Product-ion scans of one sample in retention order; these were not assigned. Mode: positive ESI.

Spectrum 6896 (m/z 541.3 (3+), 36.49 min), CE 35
491.6:11 510.0:8 525.8:4 680.2:4 736.9:100

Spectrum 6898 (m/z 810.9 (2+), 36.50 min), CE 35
308.2:5 666.1:24 679.9:61 680.5:46 722.6:30 723.6:5 727.7:10 736.3:100 737.0:96 788.1:37 793.2:13 794.0:6 801.7:7 994.5:7 1065.6:15 1066.6:5 1164.5:32 1165.6:15 1166.6:5 1221.5:15 1222.7:7

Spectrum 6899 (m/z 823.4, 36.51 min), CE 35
407.7:13 425.9:11 548.2:76 553.6:100 554.5:18 571.5:10 579.3:10 622.5:9 632.4:16 638.7:11 661.4:11 669.5:11 677.8:28 682.8:20 692.0:11 700.7:13 702.1:9 706.7:11 733.9:30 739.5:9 740.2:9 758.9:11 777.3:11 801.5:11 803.6:8 810.4:14 813.5:25 814.1:18

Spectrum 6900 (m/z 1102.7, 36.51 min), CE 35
339.2:7 357.2:4 372.3:6 391.4:4 485.3:21 486.3:19 504.3:5 607.3:11 608.4:6 647.3:32 648.3:26 665.3:100 666.4:82 891.5:7 892.4:14 893.3:5 971.6:6 989.4:6 1043.4:7 1044.4:17 1083.6:16 1084.6:33

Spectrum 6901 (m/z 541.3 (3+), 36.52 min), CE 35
491.6:12 509.9:9 525.9:5 680.2:6 736.8:100 737.4:12

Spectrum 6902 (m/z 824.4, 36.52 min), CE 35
455.7:16 488.2:5 509.8:42 553.4:45 554.2:100 570.5:43 627.3:13 650.7:18 675.3:21 683.6:16 693.8:14 694.7:6 701.6:20 750.3:72 751.0:45 760.1:10 761.5:30 802.3:19 806.2:11 808.4:5

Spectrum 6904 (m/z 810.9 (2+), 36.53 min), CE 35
665.9:11 666.5:7 679.8:29 680.5:31 722.4:8 723.1:9 736.6:100 737.5:11 788.2:20 793.6:8 994.5:4 1065.5:9 1164.5:20 1165.7:11 1221.6:8 1222.5:5

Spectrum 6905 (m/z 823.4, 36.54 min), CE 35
423.2:13 492.7:8 553.4:100 554.0:16 554.9:14 566.5:12 661.5:9 678.0:10 681.6:15 682.3:16 683.3:10 684.3:21 685.1:7 691.3:15 694.5:10 733.9:18 747.1:37 763.9:8 775.2:10 779.4:12 791.1:23 792.4:21 793.9:9 804.9:91 806.1:51 811.3:12 813.9:61 814.7:11

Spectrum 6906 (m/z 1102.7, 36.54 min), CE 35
339.2:5 372.2:5 391.4:5 485.3:24 486.3:15 504.4:5 607.4:8 632.3:5 647.4:31 648.4:21 665.3:100 666.4:64 891.5:7 892.5:12 970.5:4 971.5:5 989.6:6 1043.4:8 1044.5:14 1083.8:18 1084.7:32

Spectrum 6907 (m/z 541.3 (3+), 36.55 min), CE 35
491.6:13 510.0:11 526.0:4 680.4:4 736.8:100 737.5:9

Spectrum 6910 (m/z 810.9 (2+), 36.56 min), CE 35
665.8:6 666.5:7 680.1:49 680.9:5 722.6:11 736.6:100 737.5:9 787.9:12 788.5:6 793.6:6 1065.5:7 1066.4:4 1164.5:16 1165.6:8 1221.6:7

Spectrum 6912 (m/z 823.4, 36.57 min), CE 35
456.3:5 486.3:5 493.3:9 504.3:7 548.3:23 553.5:100 554.2:17 556.2:6 571.4:7 596.4:6 607.6:6 664.6:6 671.1:8 675.2:9 679.6:9 683.4:9 687.7:6 693.7:14 702.3:7 707.6:7 739.9:8 777.0:6 792.7:6 804.2:7 805.8:15 811.6:28 813.4:7 814.1:20

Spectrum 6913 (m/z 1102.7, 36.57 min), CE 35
339.2:6 485.4:21 486.3:13 504.3:6 607.3:8 608.4:5 647.3:29 648.3:18 665.3:100 666.4:65 745.5:5 891.4:7 892.4:9 893.5:6 970.4:6 971.5:4 1043.5:10 1044.5:13 1083.6:15 1084.7:30

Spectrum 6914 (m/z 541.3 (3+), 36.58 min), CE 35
491.5:12 510.0:11 525.9:6 680.2:4 736.8:100 737.4:11

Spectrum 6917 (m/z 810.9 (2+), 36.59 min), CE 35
308.3:5 666.0:21 679.8:61 680.5:38 722.6:21 723.4:5 728.0:9 736.4:100 737.1:76 788.1:33 789.1:4 793.1:16 802.0:6 994.5:5 995.6:4 1065.5:9 1066.6:9 1164.5:27 1165.6:21 1221.6:12 1222.6:9

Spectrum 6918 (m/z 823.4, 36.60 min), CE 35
389.7:24 421.3:23 423.4:17 469.2:17 549.1:38 553.5:97 602.1:28 619.4:32 648.2:29 661.4:38 674.5:30 677.5:28 682.8:27 683.7:47 727.2:32 731.6:21 739.8:44 747.2:17 749.5:38 762.7:20 772.5:17 777.1:52 805.0:45 805.8:39 807.8:38 810.5:35 813.9:100 814.6:52

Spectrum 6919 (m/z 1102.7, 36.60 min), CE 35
339.3:6 391.3:6 485.4:22 486.4:19 504.4:4 607.3:9 608.3:6 647.3:31 648.3:19 665.3:100 666.4:63 891.3:5 892.3:12 970.4:6 971.6:7 988.6:5 1043.4:13 1044.5:18 1083.7:24 1084.7:23

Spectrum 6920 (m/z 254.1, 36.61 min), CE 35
119.1:6 129.2:6 130.2:6 151.0:99 152.0:100 153.1:5 180.1:5 183.2:4 186.3:4 198.1:5 212.1:4 239.3:19

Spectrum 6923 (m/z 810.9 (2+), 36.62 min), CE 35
665.8:9 666.5:7 680.1:47 681.0:5 722.4:6 723.1:8 727.7:6 736.6:100 737.5:9 788.2:20 789.0:4 793.6:7 801.7:5 1065.4:9 1164.6:15 1165.6:8 1221.6:8 1222.7:5

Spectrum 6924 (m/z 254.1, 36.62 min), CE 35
103.9:7 104.9:4 129.0:6 130.3:5 151.0:97 152.0:100 152.8:6 155.3:5 166.2:9 168.1:5 183.3:5 186.3:7 198.1:7 225.2:4 226.2:17 239.2:30 240.0:6

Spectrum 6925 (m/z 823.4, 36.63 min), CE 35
318.0:28 413.5:22 481.4:42 511.4:50 553.8:50 562.8:57 602.9:23 612.4:74 631.4:44 657.4:32 660.3:61 669.4:78 683.5:66 685.3:52 687.3:24 692.2:47 725.8:25 731.6:56 736.5:43 739.3:42 777.1:41 778.9:25 805.6:69 810.4:79 811.3:46 812.2:42 813.5:70 814.7:100

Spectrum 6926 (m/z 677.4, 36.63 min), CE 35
270.1:100 513.3:43 515.5:75 522.0:33 556.5:41 615.4:20 627.3:83 635.4:27

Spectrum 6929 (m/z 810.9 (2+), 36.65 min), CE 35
665.8:9 666.6:9 680.1:50 681.0:5 722.7:11 736.6:100 737.4:8 788.2:18 793.6:7 801.7:4 1065.5:9 1164.5:19 1165.5:8 1221.6:8

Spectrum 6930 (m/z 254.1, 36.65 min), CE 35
95.1:4 103.1:4 115.1:5 129.2:5 151.1:100 152.1:100 168.1:5 197.2:13 198.2:12 225.1:7 226.2:15 236.4:4 239.2:18 240.1:5 254.1:15

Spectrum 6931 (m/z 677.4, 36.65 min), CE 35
273.3:26 391.1:54 423.9:90 455.0:43 465.2:48 603.4:100 659.6:69

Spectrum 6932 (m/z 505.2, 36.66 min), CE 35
179.2:5 253.1:100 297.3:4 326.4:6 329.2:52 384.1:5 460.9:31 477.3:10 486.6:27 487.3:22

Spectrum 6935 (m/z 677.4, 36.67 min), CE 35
382.4:100 466.6:28 505.2:35 619.4:49

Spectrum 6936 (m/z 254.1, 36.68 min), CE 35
129.9:19 147.2:6 151.1:100 152.0:74 153.3:19 198.3:6 211.2:4 226.3:8 238.2:7 239.2:34 240.1:8

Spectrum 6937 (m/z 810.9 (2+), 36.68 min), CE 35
665.9:10 666.6:4 680.1:50 681.0:6 722.5:11 728.0:5 736.6:100 737.6:10 787.9:7 788.5:9 793.2:8 1065.4:8 1066.5:6 1164.6:17 1165.6:9 1221.6:8

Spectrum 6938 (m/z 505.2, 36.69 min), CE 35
253.1:100 263.2:8 308.2:17 328.4:8 329.1:58 333.5:5 358.0:4 376.3:5 461.4:5 487.4:5 490.9:15

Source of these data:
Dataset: Comparison of leaf metabolites among spinach varieties 2
